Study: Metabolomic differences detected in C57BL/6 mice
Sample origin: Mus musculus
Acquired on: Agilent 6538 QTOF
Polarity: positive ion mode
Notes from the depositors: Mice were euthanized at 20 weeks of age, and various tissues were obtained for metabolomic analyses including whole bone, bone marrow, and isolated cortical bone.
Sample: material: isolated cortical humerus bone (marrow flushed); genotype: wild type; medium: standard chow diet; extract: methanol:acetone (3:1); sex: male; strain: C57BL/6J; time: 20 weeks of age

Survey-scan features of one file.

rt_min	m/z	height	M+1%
2.64	625.854	3.5e3	-
2.64	803.803	3.3e3	-
2.64	573.840	3.3e3	-
2.64	787.831	3.2e3	-
2.64	566.880	2.9e3	-
2.64	200.162	2.7e3	-
2.64	437.867	2.6e3	-
2.64	871.792	2.6e3	-
2.64	641.833	2.5e3	-
2.64	158.149	2.5e3	-
2.64	854.792	2.5e3	-
2.64	923.799	2.5e3	-
2.64	352.897	2.4e3	-
2.64	227.950	2.3e3	-
2.64	904.754	2.3e3	-
2.64	709.819	2.1e3	-
2.64	608.866	2.0e3	-
2.64	683.803	1.9e3	-
2.64	1023.732	1.8e3	-
2.64	229.149	1.7e3	-
2.64	946.748	1.7e3	-
2.64	1015.743	1.6e3	-
2.66	106.948	6.7e3	-
2.66	362.917	5.5e3	-
2.66	258.896	4.9e3	-
2.66	464.248	4.4e3	-
2.66	581.304	3.9e3	84
2.66	294.932	3.0e3	-
2.66	997.577	3.0e3	-
2.66	751.793	2.6e3	-
2.66	232.891	2.5e3	-
2.66	218.170	2.5e3	-
2.66	471.333	2.4e3	-
2.66	394.869	2.4e3	-
2.66	768.785	2.2e3	-
2.66	547.832	2.2e3	-
2.66	1091.714	1.6e3	-
2.68	924.635	7.4e3	45
2.68	905.510	7.1e3	46
2.68	122.923	6.4e3	-
2.68	151.126	5.4e3	-
2.68	532.299	4.4e3	-
2.68	465.297	4.3e3	-
2.68	178.140	4.1e3	-
2.68	667.828	3.6e3	-
2.68	332.953	2.9e3	-
2.68	836.771	2.3e3	-
2.68	1013.550	2.3e3	-
2.68	768.776	1.9e3	-
2.68	1040.726	1.9e3	-
2.70	218.962	8.5e3	-
2.70	316.980	6.8e3	-
2.70	463.873	5.2e3	-
2.70	244.148	4.3e3	-
2.70	288.174	3.2e3	-
2.70	198.121	3.0e3	-
2.70	449.021	2.8e3	-
2.70	479.843	2.7e3	-
2.70	266.193	2.6e3	-
2.70	524.114	2.5e3	-
2.70	615.820	2.3e3	-
2.70	519.324	2.0e3	-
2.70	955.749	1.9e3	-
2.70	591.088	1.7e3	-
2.73	332.198	2.6e3	-
2.73	717.782	2.2e3	-
2.75	176.035	8.4e3	-
2.75	554.364	4.6e3	69
2.75	192.010	3.8e3	-
2.75	480.857	3.8e3	-
2.75	497.323	2.6e3	-
2.75	592.857	2.5e3	-
2.75	700.795	2.5e3	-
2.75	536.818	2.3e3	-
2.75	922.760	2.2e3	-
2.75	262.129	1.6e3	-
2.77	1051.603	6.7e3	60
2.77	564.820	2.5e3	-
2.77	566.317	2.4e3	-
2.77	632.808	2.4e3	-
2.77	125.937	2.2e3	-
2.77	292.875	2.2e3	-
2.77	802.758	2.1e3	-
2.77	734.774	2.0e3	-
2.77	512.318	2.0e3	-
2.77	745.351	2.0e3	-
2.77	428.846	1.8e3	-
2.77	360.859	1.8e3	-
2.77	273.160	1.5e3	-
2.77	377.849	1.5e3	-
2.80	556.831	7.7e3	59
2.80	110.031	6.4e3	-
2.80	234.934	5.4e3	-
2.80	119.032	4.6e3	-
2.80	275.886	4.5e3	-
2.80	344.997	3.8e3	-
2.80	361.878	3.4e3	-
2.80	513.823	2.8e3	-
2.80	649.797	2.4e3	-
2.80	445.835	2.2e3	-
2.80	1096.634	2.0e3	-
2.80	511.311	1.5e3	-
2.82	212.951	8.4e3	-
2.82	548.337	5.5e3	-
2.82	570.346	5.3e3	62
2.82	141.908	5.0e3	-
2.82	599.259	4.8e3	31
2.82	459.211	3.0e3	-
2.82	154.056	2.8e3	-
2.82	112.895	2.7e3	-
2.82	335.159	2.6e3	-
2.82	198.978	2.4e3	-
2.82	561.791	1.8e3	-
2.84	1021.615	7.5e3	54
2.84	583.285	6.2e3	-
2.84	549.828	6.2e3	-
2.84	486.762	5.8e3	-
2.84	561.288	5.5e3	-
2.84	495.301	2.8e3	-
2.84	475.799	2.8e3	-
2.84	309.862	2.7e3	-
2.84	494.249	2.7e3	-
2.84	240.861	2.7e3	-
2.84	951.537	2.4e3	-
2.84	417.123	2.4e3	-
2.84	413.997	2.3e3	-
2.84	578.331	2.3e3	-
2.84	469.131	2.1e3	-
2.84	625.333	2.0e3	-
2.84	1016.664	1.9e3	-
2.86	488.083	5.6e3	-
2.86	493.345	5.0e3	61
2.86	282.043	4.8e3	-
2.86	573.057	3.9e3	-
2.86	553.799	3.3e3	-
2.86	603.318	3.1e3	-
2.86	224.888	2.8e3	-
2.86	595.332	2.5e3	-
2.86	240.230	2.1e3	-
2.86	149.110	1.8e3	-
2.86	555.855	1.7e3	-
2.89	968.658	7.0e3	56
2.89	509.841	6.8e3	-
2.89	487.307	4.6e3	56
2.89	198.125	4.0e3	-
2.89	486.118	3.1e3	-
2.89	658.032	2.6e3	-
2.89	1065.632	1.9e3	-
2.89	624.055	1.9e3	-
2.89	709.032	1.8e3	-
2.89	743.008	1.7e3	-
2.91	319.132	6.7e3	-
2.91	417.237	3.8e3	-
2.91	625.072	3.3e3	-
2.91	519.340	3.3e3	-
2.91	727.036	2.6e3	-
2.91	160.132	2.3e3	-
2.91	694.072	2.0e3	-
2.91	705.305	2.0e3	-
2.93	557.086	7.6e3	29
2.93	626.081	3.9e3	-
2.93	293.893	3.5e3	-
2.93	643.288	2.7e3	-
2.93	345.902	2.2e3	-
2.93	711.061	2.0e3	-
2.93	394.842	1.9e3	-
2.93	778.032	1.9e3	-
2.93	611.056	1.7e3	-
2.93	479.820	1.4e3	-
2.95	208.916	3.3e3	-
2.95	413.891	1.9e3	-
2.95	447.872	1.7e3	-
2.95	561.799	1.7e3	-
2.95	321.123	1.6e3	-
2.95	628.310	1.5e3	-
2.95	743.017	1.4e3	-
2.95	446.857	1.4e3	-
2.98	584.369	7.6e3	64
2.98	305.148	6.8e3	-
2.98	549.347	6.5e3	-
2.98	576.376	6.3e3	65
2.98	293.887	5.2e3	-
2.98	558.334	3.9e3	-
2.98	566.822	2.8e3	-
2.98	477.226	2.7e3	-
2.98	277.917	2.7e3	-
2.98	362.890	2.7e3	-
2.98	429.862	2.5e3	-
2.98	529.054	2.4e3	-
2.98	554.806	2.1e3	-
2.98	106.955	1.9e3	-
2.98	612.071	1.7e3	-
2.98	641.041	1.7e3	-
2.98	449.279	1.7e3	-
2.98	446.849	1.4e3	-
2.98	583.839	1.3e3	-
3.00	458.094	5.7e3	-
3.00	1080.662	1.9e3	-
3.00	511.264	1.8e3	-
3.00	282.271	1.8e3	-
